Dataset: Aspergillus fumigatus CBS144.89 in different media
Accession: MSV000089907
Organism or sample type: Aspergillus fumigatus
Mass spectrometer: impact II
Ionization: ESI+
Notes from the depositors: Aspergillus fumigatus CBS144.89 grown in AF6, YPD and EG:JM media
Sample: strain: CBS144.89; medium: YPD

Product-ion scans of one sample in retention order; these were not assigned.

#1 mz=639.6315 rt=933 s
(119.0295 48)
(121.0245 15)
(127.0879 15)
(133.0436 41)
(143.1180 16)
(149.0390 14)
(157.1341 20)
(171.1508 14)
(174.1339 13)
(213.1978 22)
(214.2016 15)
(227.2157 19)
(241.2303 24)
(245.2236 12)
(258.8568 14)
(291.1237 21)
(295.2792 11)
(296.2850 12)
(309.2935 11)
(311.3090 100)
(312.3136 26)
(329.3214 86)
(330.3335 13)
(349.8279 13)
(405.3251 13)
(508.3190 12)
(605.4261 21)
(639.6268 18)

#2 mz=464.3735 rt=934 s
(141.9519 10)
(169.9970 10)
(184.0130 9)
(209.1238 9)
(211.1434 11)
(212.0451 10)
(212.1410 9)
(226.0598 16)
(240.0751 18)
(254.0919 11)
(268.1069 12)
(282.1248 9)
(294.1960 13)
(308.1406 8)
(310.1558 22)
(335.1876 10)
(336.1937 12)
(338.1883 100)
(339.1899 22)
(356.2022 7)
(367.8019 8)
(382.1982 7)
(384.1937 16)
(385.1950 9)
(402.2013 10)
(404.7871 7)
(425.2231 12)
(443.2321 16)

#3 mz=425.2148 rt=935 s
(133.0431 23)
(169.9940 11)
(184.0126 13)
(191.9576 14)
(211.1381 14)
(226.0597 11)
(239.1471 19)
(266.1649 15)
(281.2075 11)
(282.2762 11)
(310.1575 100)
(311.1599 11)
(336.1710 21)
(338.1891 48)
(339.1921 13)
(341.1991 19)
(346.1322 28)
(359.2069 20)
(365.7834 10)
(369.1948 17)
(370.1980 16)
(384.1525 16)
(387.1607 26)
(387.2042 22)
(388.1634 17)
(405.1718 38)
(406.1731 16)
(423.1837 14)

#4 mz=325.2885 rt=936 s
(174.9858 8)
(183.0953 21)
(208.9401 15)
(225.8371 8)
(228.0045 10)
(234.8593 8)
(242.7958 32)
(244.7943 17)
(245.7975 11)
(246.8568 18)
(251.9977 8)
(260.8063 16)
(261.8099 8)
(262.8024 11)
(263.8990 8)
(264.8696 8)
(267.2648 14)
(270.2767 9)
(279.0903 31)
(282.2749 11)
(283.8233 18)
(285.2754 100)
(285.8224 14)
(286.2794 16)
(289.1996 13)
(303.2860 11)
(307.2227 11)
(325.2900 39)

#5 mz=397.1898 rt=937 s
(141.9521 18)
(169.9975 19)
(184.0127 11)
(197.1226 11)
(198.0287 19)
(212.0428 15)
(226.0609 11)
(240.0749 18)
(253.9932 18)
(254.0927 16)
(266.1678 11)
(282.1217 11)
(310.1566 100)
(311.1639 41)
(311.9351 16)
(312.1670 21)
(313.1651 24)
(329.1738 14)
(335.1891 33)
(336.1879 16)
(338.1972 11)
(354.2015 15)
(356.0638 11)
(356.1938 12)
(371.0294 10)
(393.2976 11)
(394.3040 10)
(397.1896 11)

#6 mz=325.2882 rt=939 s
(118.0814 19)
(121.0593 36)
(130.9923 17)
(159.1116 23)
(160.9830 20)
(172.8574 34)
(190.9280 18)
(207.8254 24)
(234.0156 19)
(242.7964 62)
(242.9420 25)
(244.7948 43)
(245.8893 18)
(246.8569 61)
(253.8725 22)
(257.8703 17)
(260.8051 44)
(262.8038 53)
(270.2787 34)
(276.9045 18)
(279.0921 78)
(281.0013 17)
(285.2758 100)
(285.8206 16)
(289.8064 18)
(292.0167 16)
(317.8979 40)
(325.2900 64)

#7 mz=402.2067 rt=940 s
(129.0110 46)
(172.8659 52)
(181.0129 42)
(227.0335 51)
(256.2596 69)
(256.9107 66)
(283.0734 49)
(285.0200 45)
(286.8475 47)
(293.9004 47)
(295.1932 43)
(296.7804 43)
(296.9040 55)
(302.9933 52)
(309.1725 65)
(310.1546 60)
(310.8889 45)
(311.8869 44)
(312.8539 43)
(314.9698 43)
(319.1719 86)
(319.7825 67)
(322.1674 60)
(323.2216 55)
(335.1871 89)
(337.1821 58)
(341.2348 70)
(341.8311 100)

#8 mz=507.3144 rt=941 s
(192.9551 13)
(202.9511 14)
(213.9775 4)
(215.9731 100)
(216.9746 10)
(233.9831 3)
(296.1375 4)
(309.1524 6)
(310.1637 4)
(329.1743 3)
(331.9659 3)
(336.1729 5)
(336.8797 3)
(343.7295 3)
(356.2018 4)
(382.6955 3)
(387.9436 3)
(389.8003 3)
(413.2135 7)
(414.8348 4)
(423.7419 4)
(433.9275 3)
(435.0722 3)
(436.0782 3)
(445.0975 9)
(449.7915 4)
(466.0658 3)
(471.7920 3)

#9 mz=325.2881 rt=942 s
(142.9662 28)
(145.0120 29)
(151.9338 33)
(162.8265 49)
(167.9111 48)
(172.8569 44)
(180.8637 33)
(184.8574 27)
(186.9488 27)
(190.8350 56)
(190.9277 44)
(196.0765 29)
(201.8794 36)
(208.8340 39)
(209.8687 31)
(214.8900 28)
(220.8390 47)
(224.8311 33)
(226.8391 30)
(231.0561 34)
(235.9175 28)
(237.8317 29)
(242.7962 51)
(244.7980 31)
(262.8025 56)
(272.8297 31)
(279.0908 100)
(280.0926 58)

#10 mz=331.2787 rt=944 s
(129.1038 37)
(157.1343 33)
(166.8975 30)
(176.9853 42)
(210.0865 57)
(215.9670 40)
(242.1128 42)
(246.8568 100)
(248.8556 54)
(250.8762 41)
(253.8513 31)
(253.9959 74)
(254.8629 71)
(264.8680 31)
(270.2812 41)
(273.9339 31)
(275.1993 34)
(282.2783 91)
(283.2816 54)
(287.8940 34)
(290.8544 37)
(295.8871 33)
(309.8674 52)
(310.1264 34)
(311.3090 56)
(313.2688 31)
(328.3365 38)
(329.3225 93)

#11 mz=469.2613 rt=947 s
(141.9529 100)
(142.9552 22)
(155.9816 24)
(160.8424 24)
(169.9962 57)
(171.0007 22)
(184.0137 30)
(184.9493 23)
(199.9101 17)
(200.9782 25)
(202.0224 19)
(202.9518 37)
(210.1004 24)
(212.0446 22)
(238.0594 18)
(240.0759 25)
(248.1187 23)
(252.1501 17)
(259.0347 17)
(264.7988 19)
(276.0523 17)
(280.8349 19)
(281.1438 19)
(282.1606 20)
(283.0698 21)
(284.8719 18)
(310.1559 25)
(339.1911 27)

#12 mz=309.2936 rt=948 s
(123.9521 43)
(134.0641 47)
(143.9635 40)
(151.0051 38)
(151.0702 38)
(154.8618 42)
(164.8652 45)
(164.8903 45)
(168.8620 100)
(169.8995 44)
(170.0054 43)
(179.9864 38)
(192.9954 55)
(204.8852 39)
(210.0863 42)
(210.8761 60)
(212.8633 69)
(221.9136 55)
(223.8720 42)
(227.1976 75)
(228.0553 38)
(230.8661 51)
(235.8310 43)
(249.8542 59)
(251.1313 48)
(254.8640 45)
(270.8607 41)
(300.9304 43)

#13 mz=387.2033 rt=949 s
(129.0475 23)
(149.0178 100)
(167.0280 36)
(169.9967 14)
(211.1386 22)
(241.1743 16)
(241.9889 12)
(245.9612 11)
(259.1878 20)
(267.1356 10)
(278.0216 10)
(279.1551 30)
(307.8126 12)
(307.8460 12)
(310.1565 15)
(311.1615 15)
(328.8513 11)
(331.0742 10)
(335.1866 15)
(343.1851 10)
(346.0392 15)
(347.0444 13)
(349.8486 11)
(352.9886 12)
(360.8822 14)
(366.0414 15)
(371.2247 13)
(387.1999 10)

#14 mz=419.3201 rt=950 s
(149.0174 61)
(171.1322 35)
(211.1391 65)
(239.0995 48)
(239.1428 35)
(251.9987 37)
(262.8524 40)
(264.9251 42)
(293.1685 38)
(298.9895 43)
(303.8858 39)
(304.9786 34)
(311.1649 35)
(322.0069 37)
(322.9130 47)
(324.1671 33)
(336.1712 41)
(337.8916 33)
(339.1968 97)
(353.8362 34)
(357.2076 100)
(357.8323 44)
(371.1626 39)
(376.9152 34)
(379.0869 42)
(403.3779 40)
(407.3318 38)
(416.2202 88)

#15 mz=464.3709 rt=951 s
(215.9733 13)
(240.0757 11)
(256.2612 10)
(256.9914 9)
(295.2025 12)
(310.1568 13)
(335.1845 9)
(338.1878 100)
(339.1922 33)
(340.2059 10)
(340.7924 9)
(371.8266 9)
(382.0267 9)
(384.1938 31)
(400.2086 8)
(400.8339 10)
(402.2035 17)
(416.2347 9)
(420.1245 10)
(420.1694 9)
(420.2161 13)
(421.2118 9)
(423.2250 20)
(425.2217 61)
(426.2245 35)
(430.2348 12)
(443.2312 78)
(444.2377 23)

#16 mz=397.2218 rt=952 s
(141.9529 34)
(184.0126 33)
(195.1179 39)
(198.0287 31)
(209.1105 19)
(212.0436 32)
(226.0614 28)
(238.1332 19)
(252.1512 21)
(253.9935 24)
(254.0929 34)
(259.1432 25)
(263.8293 20)
(271.1505 19)
(291.8708 21)
(310.1568 100)
(310.8186 20)
(311.1595 77)
(312.1693 28)
(313.0683 21)
(313.1649 55)
(323.8195 19)
(329.1754 27)
(335.1884 41)
(336.1752 20)
(338.1835 25)
(342.9380 25)
(356.0616 36)

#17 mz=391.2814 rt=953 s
(138.9991 9)
(148.0190 10)
(149.0171 100)
(149.0921 10)
(150.0212 10)
(160.0912 11)
(169.0125 16)
(169.9964 11)
(180.9046 10)
(187.9782 10)
(198.0042 11)
(200.9777 17)
(202.8444 11)
(214.8242 9)
(215.1316 11)
(216.1832 9)
(235.8533 10)
(241.0836 12)
(241.1800 10)
(250.8783 10)
(251.0681 19)
(258.0757 9)
(274.8893 11)
(307.1383 11)
(309.1442 10)
(311.1645 39)
(315.8398 10)
(329.1684 13)

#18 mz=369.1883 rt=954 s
(121.0576 9)
(129.0478 19)
(133.0798 11)
(165.0873 18)
(169.9968 17)
(198.0299 11)
(215.9728 30)
(226.0595 17)
(227.0622 11)
(227.1237 100)
(228.1263 20)
(240.0762 18)
(247.1996 8)
(253.9988 15)
(254.0934 14)
(256.0082 11)
(264.0502 10)
(281.1174 8)
(281.8616 10)
(282.1240 11)
(301.8428 11)
(305.8598 10)
(307.9174 9)
(310.1558 22)
(327.2079 17)
(328.0689 32)
(328.1292 9)
(367.3676 10)

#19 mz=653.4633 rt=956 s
(136.0569 6)
(178.1236 7)
(210.9491 7)
(211.1400 8)
(276.2243 6)
(344.2026 6)
(345.9880 6)
(359.1876 7)
(371.6978 7)
(467.7210 6)
(514.7181 6)
(521.0325 7)
(529.2377 7)
(531.7188 6)
(559.0809 8)
(566.7115 6)
(575.4254 6)
(584.4031 10)
(590.2565 7)
(591.1059 6)
(597.0023 8)
(614.1448 6)
(619.0680 8)
(639.6295 100)
(640.6317 35)
(641.6288 13)
(644.2197 8)
(650.3273 6)

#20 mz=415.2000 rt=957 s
(149.0178 70)
(177.9868 29)
(198.0300 31)
(211.1431 32)
(250.0186 28)
(258.8286 29)
(265.0133 37)
(269.1133 32)
(271.1493 100)
(287.9882 28)
(308.1404 31)
(310.1548 76)
(310.8966 34)
(311.1614 34)
(315.8577 38)
(329.1702 44)
(338.1906 39)
(347.8506 30)
(367.1133 30)
(370.0871 30)
(370.1989 35)
(371.1980 31)
(372.1998 34)
(389.2124 44)
(397.1853 29)
(397.2901 34)
(398.1677 29)
(400.7913 29)

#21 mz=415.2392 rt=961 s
(149.0172 59)
(165.9504 24)
(211.1383 62)
(225.0401 23)
(226.0611 23)
(232.0348 22)
(251.8678 26)
(271.1495 100)
(283.8582 25)
(284.0164 24)
(286.8599 29)
(291.2293 24)
(293.1721 25)
(303.0056 24)
(308.1426 27)
(310.1535 51)
(328.1647 32)
(338.1881 38)
(348.8631 32)
(352.8304 30)
(354.8099 26)
(371.1979 24)
(373.0363 26)
(373.1854 45)
(373.8370 27)
(397.2967 50)
(398.2987 30)
(413.2664 51)

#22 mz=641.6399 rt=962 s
(311.3103 11)
(329.3193 8)
(371.3156 5)
(387.3098 2)
(508.3177 2)
(605.4291 5)
(606.4308 4)
(607.4250 5)
(639.6289 100)
(641.6308 18)

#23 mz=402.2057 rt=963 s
(142.0025 39)
(165.9401 40)
(168.0143 41)
(171.0025 41)
(178.9676 40)
(181.9586 39)
(181.9753 53)
(185.0742 44)
(211.1400 40)
(213.0762 43)
(222.0483 41)
(225.0588 43)
(236.0687 49)
(237.9810 41)
(241.8899 41)
(252.8473 41)
(252.9887 45)
(256.2605 100)
(258.0049 61)
(271.1249 43)
(273.9397 54)
(274.0441 41)
(279.8283 55)
(282.0615 49)
(294.0703 43)
(351.2006 40)
(363.2629 40)
(365.2454 52)

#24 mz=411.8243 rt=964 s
(212.0445 25)
(212.1613 12)
(226.0603 30)
(227.0647 11)
(240.0770 43)
(254.0926 38)
(266.1115 11)
(268.1071 18)
(271.1511 64)
(272.1539 10)
(276.0265 12)
(282.1252 11)
(308.1390 10)
(309.1693 10)
(310.1561 70)
(311.1598 18)
(328.1668 77)
(329.1688 10)
(336.1727 17)
(346.1782 40)
(364.1884 54)
(365.1945 10)
(369.1582 12)
(369.1951 100)
(370.1976 31)
(387.2050 88)
(388.2085 10)
(389.2075 28)

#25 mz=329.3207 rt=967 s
(128.0746 49)
(136.1060 45)
(151.9866 44)
(153.0530 45)
(158.1139 47)
(180.8624 100)
(198.8487 49)
(200.8525 56)
(204.8661 44)
(212.0472 47)
(217.8533 56)
(225.8294 59)
(227.1956 46)
(235.8345 51)
(237.0751 48)
(244.7944 45)
(244.9293 68)
(248.8800 59)
(251.0453 56)
(251.8288 53)
(252.8376 68)
(254.8660 45)
(256.0780 49)
(259.8566 47)
(270.2732 64)
(277.8343 58)
(284.0852 55)
(290.1187 44)

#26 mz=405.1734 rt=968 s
(185.0774 14)
(195.1169 35)
(211.1414 15)
(239.1484 20)
(240.0797 33)
(254.0906 43)
(288.8091 14)
(292.8037 17)
(293.8559 18)
(308.1606 21)
(310.1558 100)
(317.8164 14)
(323.2227 24)
(328.1655 67)
(333.8759 16)
(345.1858 16)
(346.1783 28)
(347.2056 22)
(363.1576 15)
(363.3151 14)
(366.2243 19)
(368.2331 27)
(369.1921 99)
(370.1193 14)
(387.2057 53)
(387.8304 17)
(390.1238 17)
(403.2126 17)

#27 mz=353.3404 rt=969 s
(127.0877 5)
(143.1186 4)
(157.1344 3)
(171.1521 3)
(185.1657 4)
(199.1828 5)
(203.1778 2)
(213.1991 4)
(227.2138 4)
(241.2299 4)
(242.2329 2)
(245.2247 3)
(255.2468 5)
(259.2424 4)
(281.2625 2)
(283.2778 4)
(309.2934 5)
(310.2965 2)
(311.3102 100)
(312.3131 28)
(313.3113 4)
(329.3210 99)
(330.3239 27)
(331.3203 4)
(353.3400 11)

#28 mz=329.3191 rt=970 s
(121.0578 43)
(165.0510 45)
(169.9634 48)
(174.9863 79)
(176.9843 51)
(203.9358 48)
(209.8462 59)
(209.9449 54)
(217.1178 49)
(235.8330 45)
(243.8962 45)
(244.7921 86)
(246.7880 100)
(246.8896 45)
(249.8695 59)
(251.8366 45)
(257.0352 45)
(262.8051 71)
(264.9287 45)
(272.8746 100)
(280.0358 45)
(285.2758 98)
(286.2795 70)
(287.2802 66)
(290.0001 47)
(293.0309 48)
(303.8286 60)
(326.2902 48)

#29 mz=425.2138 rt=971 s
(133.0439 70)
(148.9264 51)
(155.9810 41)
(169.9979 72)
(171.0704 47)
(172.9859 46)
(184.0153 49)
(190.9510 65)
(197.0415 34)
(198.0293 80)
(211.1404 100)
(212.0438 57)
(226.0492 48)
(229.0471 35)
(241.8884 42)
(242.0427 45)
(253.8809 49)
(262.7735 41)
(264.0940 38)
(266.1653 45)
(269.8786 33)
(277.9295 34)
(295.1226 38)
(295.1930 76)
(310.1570 49)
(325.7973 33)
(337.1833 36)
(340.1987 69)

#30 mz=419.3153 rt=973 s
(149.0185 71)
(191.9321 42)
(211.1383 83)
(213.0369 50)
(226.0604 58)
(228.8908 46)
(237.8765 43)
(239.2365 91)
(241.1580 48)
(250.8829 43)
(296.1405 42)
(303.8364 40)
(304.8218 63)
(305.8373 42)
(309.1736 68)
(312.1743 52)
(324.9450 44)
(333.8557 43)
(336.1707 49)
(338.1870 55)
(339.1953 100)
(340.1995 49)
(341.0298 43)
(341.1998 88)
(342.8863 54)
(357.2018 63)
(375.2152 55)
(405.1703 47)

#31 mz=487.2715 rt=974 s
(155.9817 61)
(172.1268 54)
(191.9821 50)
(202.9506 62)
(206.9241 50)
(220.9953 54)
(225.0398 54)
(232.0011 51)
(243.8704 57)
(254.0933 69)
(257.9891 48)
(264.0250 91)
(264.9805 52)
(292.1781 48)
(302.8222 69)
(309.1478 100)
(311.1655 57)
(311.9378 53)
(323.2188 48)
(336.1718 51)
(338.1952 59)
(340.1988 79)
(350.2310 50)
(379.1082 51)
(385.8023 51)
(397.7545 53)
(399.0174 51)
(399.6817 50)

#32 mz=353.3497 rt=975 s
(127.0874 5)
(129.1019 4)
(157.1349 4)
(171.1501 4)
(181.1894 3)
(185.1673 4)
(199.1830 5)
(213.1986 5)
(217.1929 3)
(227.2147 7)
(231.2097 2)
(241.2303 7)
(245.2259 3)
(251.2689 3)
(255.2455 3)
(259.2421 4)
(273.2572 3)
(281.2624 2)
(309.2935 9)
(310.2979 3)
(311.3101 100)
(312.3135 25)
(313.3124 4)
(329.3209 90)
(330.3232 23)
(331.3224 5)
(336.1921 4)
(347.3316 2)

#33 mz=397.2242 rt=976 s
(141.9527 49)
(169.9976 32)
(184.0137 19)
(195.1169 55)
(211.1391 19)
(240.0768 17)
(250.1802 16)
(253.0830 19)
(254.0941 36)
(266.1665 25)
(309.8651 18)
(310.1565 100)
(311.1647 20)
(312.1690 29)
(313.1644 61)
(323.8356 21)
(331.1740 22)
(335.1888 54)
(336.0490 18)
(336.1720 28)
(338.1860 21)
(353.0535 17)
(355.1953 17)
(356.0605 17)
(356.1610 29)
(372.1915 16)
(377.3226 19)
(394.2949 21)

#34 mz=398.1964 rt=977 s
(169.9976 11)
(184.0128 25)
(211.1400 24)
(212.0442 14)
(226.0580 10)
(235.9932 11)
(253.9932 16)
(254.0914 33)
(266.1664 28)
(281.1143 10)
(282.1245 15)
(307.8631 10)
(310.0610 13)
(310.1562 100)
(312.1684 10)
(315.1623 10)
(330.1777 11)
(331.1784 18)
(334.1674 11)
(335.1897 31)
(336.1730 21)
(336.1927 13)
(349.1826 12)
(354.0190 13)
(356.0644 39)
(359.7926 12)
(371.1691 12)
(396.0404 11)

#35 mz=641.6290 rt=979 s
(311.3102 11)
(312.3101 4)
(329.3213 9)
(330.3253 3)
(371.3133 2)
(387.3096 4)
(507.3156 5)
(508.3162 5)
(509.3176 3)
(605.4277 5)
(606.4337 4)
(639.6291 100)
(641.6326 20)

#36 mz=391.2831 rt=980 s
(149.0175 100)
(150.0211 13)
(176.9916 9)
(178.0913 5)
(189.8832 6)
(204.8355 6)
(211.0347 9)
(211.1368 5)
(215.8598 6)
(218.8614 5)
(223.9522 6)
(227.1938 7)
(228.1988 7)
(232.0343 7)
(232.7661 5)
(238.8553 5)
(244.8703 6)
(267.0770 8)
(270.1200 5)
(307.2454 7)
(309.1493 12)
(310.1658 9)
(311.1628 21)
(312.9411 5)
(327.1560 8)
(328.1646 6)
(329.1739 10)
(349.8698 6)

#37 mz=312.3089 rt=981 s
(125.9680 28)
(133.8760 20)
(156.0594 19)
(157.8903 22)
(164.8673 39)
(167.0484 20)
(168.8618 37)
(178.9846 19)
(181.0138 20)
(184.8569 34)
(188.8522 20)
(190.8673 25)
(195.1073 23)
(207.8289 27)
(210.8752 23)
(212.8627 24)
(213.0879 22)
(216.0130 20)
(219.9553 19)
(224.9011 20)
(225.0402 20)
(229.9632 23)
(235.2383 21)
(247.8472 19)
(253.1132 25)
(254.8649 26)
(256.2599 100)
(257.2646 29)

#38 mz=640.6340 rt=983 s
(119.0300 4)
(127.0873 6)
(133.0430 14)
(149.0395 9)
(171.1512 4)
(211.1385 4)
(241.2291 4)
(287.2698 4)
(295.2795 4)
(309.2946 3)
(311.3107 79)
(312.3115 9)
(313.3079 11)
(329.3217 49)
(330.3235 28)
(331.3190 5)
(347.3343 4)
(371.3174 10)
(385.3292 5)
(387.3146 5)
(405.3230 12)
(411.8823 4)
(507.3174 8)
(562.8618 4)
(605.4294 20)
(606.4297 10)
(607.4276 4)
(640.6309 100)

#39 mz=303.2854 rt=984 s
(107.8747 14)
(132.9337 14)
(133.0947 17)
(172.8566 100)
(174.8706 22)
(176.9246 17)
(178.9406 18)
(182.0324 19)
(187.9821 15)
(190.8687 14)
(191.1005 18)
(199.8868 18)
(200.8630 38)
(204.9325 19)
(205.1026 18)
(217.8527 37)
(217.9521 17)
(221.9567 17)
(227.1965 14)
(228.8683 32)
(228.9406 15)
(235.8653 22)
(242.2422 16)
(243.2467 24)
(247.2372 34)
(280.8984 14)
(284.2932 21)
(303.2813 24)

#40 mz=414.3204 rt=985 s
(141.9641 28)
(145.9837 24)
(149.0193 60)
(165.0850 22)
(169.9964 41)
(213.0467 31)
(224.1165 25)
(226.0602 41)
(240.0746 36)
(241.0795 25)
(251.1015 27)
(254.0931 24)
(255.0959 24)
(258.0378 26)
(268.1083 21)
(271.1520 55)
(285.8638 26)
(308.1600 27)
(310.1564 100)
(311.1553 32)
(312.1712 24)
(321.0316 25)
(329.1715 28)
(338.1862 27)
(360.8938 31)
(372.1701 25)
(373.2489 31)
(387.2545 22)

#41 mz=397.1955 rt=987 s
(150.0066 37)
(154.9972 41)
(160.9839 43)
(169.9969 46)
(180.0169 37)
(181.9382 43)
(187.0240 40)
(189.9072 40)
(196.0125 47)
(198.0271 43)
(213.9582 49)
(218.9660 43)
(219.0910 44)
(228.8604 47)
(230.8616 41)
(240.9996 38)
(241.9695 38)
(244.9559 40)
(256.2608 100)
(270.9868 38)
(273.8180 42)
(277.1181 41)
(282.0636 41)
(296.8413 44)
(311.1623 40)
(312.1671 45)
(321.0840 42)
(329.1754 72)

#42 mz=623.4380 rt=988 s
(211.1407 38)
(249.0954 16)
(270.0866 14)
(323.0130 14)
(371.0932 18)
(396.8859 18)
(419.0361 14)
(428.7987 15)
(465.7949 23)
(471.8138 22)
(495.2609 16)
(507.3170 45)
(508.3184 49)
(509.3150 17)
(519.7661 16)
(522.0939 18)
(538.6965 16)
(540.0447 15)
(542.4243 14)
(543.8325 15)
(568.1299 15)
(579.1053 14)
(580.1481 17)
(585.7190 18)
(603.4424 16)
(605.4281 100)
(606.4276 43)
(607.4296 19)

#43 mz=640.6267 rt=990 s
(133.0440 3)
(149.0390 3)
(211.1403 2)
(239.2176 2)
(295.2727 2)
(311.3091 13)
(312.3158 4)
(325.0494 2)
(329.3210 17)
(330.3227 7)
(331.2995 3)
(371.3152 2)
(372.3142 2)
(387.3122 3)
(388.3107 3)
(404.3448 2)
(453.2647 3)
(507.3167 13)
(508.3173 6)
(509.3134 4)
(511.3135 2)
(532.7194 2)
(551.6326 2)
(574.7800 3)
(605.4258 9)
(606.4270 9)
(607.4315 5)
(640.6313 100)

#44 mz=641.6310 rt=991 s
(133.0436 3)
(311.3094 12)
(312.3137 2)
(329.3210 9)
(330.3229 2)
(371.3136 7)
(387.3085 3)
(507.3164 7)
(508.3181 3)
(605.4277 8)
(606.4276 3)
(639.6299 100)
(641.6307 25)

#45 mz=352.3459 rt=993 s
(121.0980 29)
(139.0895 29)
(142.1035 23)
(154.0674 30)
(158.9689 23)
(176.9812 26)
(181.9474 26)
(187.0789 24)
(190.8958 25)
(194.1121 35)
(197.1663 26)
(208.8346 27)
(211.1171 23)
(211.1400 64)
(213.1215 24)
(218.8161 23)
(227.1953 100)
(230.9969 25)
(239.0437 24)
(253.1301 33)
(267.0760 30)
(267.1021 31)
(268.0745 26)
(270.0948 24)
(279.2480 37)
(281.0565 23)
(307.8519 24)
(336.1934 30)

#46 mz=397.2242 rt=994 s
(141.9536 15)
(155.9823 14)
(169.9968 24)
(195.1177 21)
(209.1139 13)
(227.1973 22)
(240.0745 18)
(250.8340 13)
(254.0947 13)
(254.2420 18)
(266.1652 20)
(282.1261 17)
(310.1572 100)
(311.0644 16)
(311.1624 32)
(311.9382 20)
(313.1634 24)
(315.1577 19)
(317.8009 13)
(319.1752 17)
(323.7742 22)
(331.1741 15)
(335.1895 16)
(337.1788 17)
(356.0537 15)
(356.2009 21)
(393.2960 21)
(394.3020 15)

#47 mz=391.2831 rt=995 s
(129.0490 29)
(147.0595 10)
(149.0173 100)
(150.0214 19)
(167.0286 31)
(195.1175 11)
(211.1389 11)
(222.9324 10)
(241.1764 13)
(259.1866 13)
(263.0139 8)
(275.8860 9)
(296.9924 7)
(308.1377 9)
(311.1637 41)
(312.1683 11)
(313.0671 7)
(313.1629 26)
(319.1725 10)
(327.9490 7)
(329.1759 10)
(331.1773 12)
(335.1886 7)
(335.7983 8)
(347.1863 11)
(352.0721 7)
(353.8052 8)
(370.2031 9)

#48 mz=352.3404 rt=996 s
(113.0712 53)
(127.0877 99)
(129.1022 79)
(140.0626 59)
(141.9630 38)
(141.9866 49)
(143.1217 54)
(150.9165 38)
(157.1185 45)
(165.0989 43)
(169.9004 52)
(172.8550 57)
(172.9731 54)
(187.9938 37)
(194.1102 59)
(200.8348 50)
(211.1399 57)
(224.8544 38)
(227.1962 100)
(234.8598 45)
(234.9998 47)
(242.8419 41)
(246.7227 72)
(248.8302 54)
(267.0720 67)
(307.1324 44)
(313.8411 40)
(336.1925 54)

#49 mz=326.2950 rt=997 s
(149.0183 25)
(174.9878 15)
(182.9277 12)
(183.0965 17)
(184.0986 12)
(191.1747 13)
(239.0565 12)
(242.7956 11)
(244.7905 16)
(247.2368 16)
(248.8533 12)
(251.8825 13)
(260.8053 16)
(262.8021 22)
(263.1371 12)
(267.2683 13)
(267.8981 14)
(270.2773 16)
(279.0887 43)
(279.1540 11)
(280.0954 13)
(282.2754 14)
(285.2757 100)
(286.2793 24)
(301.8344 12)
(302.8846 19)
(311.3130 19)
(326.2933 22)

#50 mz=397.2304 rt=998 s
(141.9520 18)
(169.9978 24)
(181.9386 13)
(195.1170 22)
(198.0282 19)
(211.1400 27)
(224.1180 19)
(226.0599 23)
(240.0754 25)
(256.2590 15)
(282.1257 21)
(310.1565 100)
(311.1624 60)
(312.1666 21)
(313.1655 28)
(333.1790 17)
(334.1740 19)
(335.1904 20)
(338.1890 24)
(340.1934 13)
(351.8562 13)
(353.1971 19)
(355.2427 14)
(356.0626 16)
(357.1451 13)
(360.2020 13)
(377.3269 21)
(385.7065 13)

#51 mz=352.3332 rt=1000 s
(127.0873 5)
(129.1039 3)
(143.1187 2)
(157.1346 4)
(171.1508 5)
(185.1669 5)
(199.1828 4)
(203.1781 3)
(213.1986 5)
(217.1949 2)
(227.2138 5)
(231.2112 3)
(241.2305 8)
(245.2264 3)
(255.2458 4)
(259.2410 3)
(281.2607 2)
(283.2791 2)
(301.2881 3)
(309.2941 9)
(310.2962 2)
(311.3104 100)
(312.3133 24)
(313.3117 2)
(329.3213 85)
(330.3237 25)
(331.3216 5)
(352.3374 42)
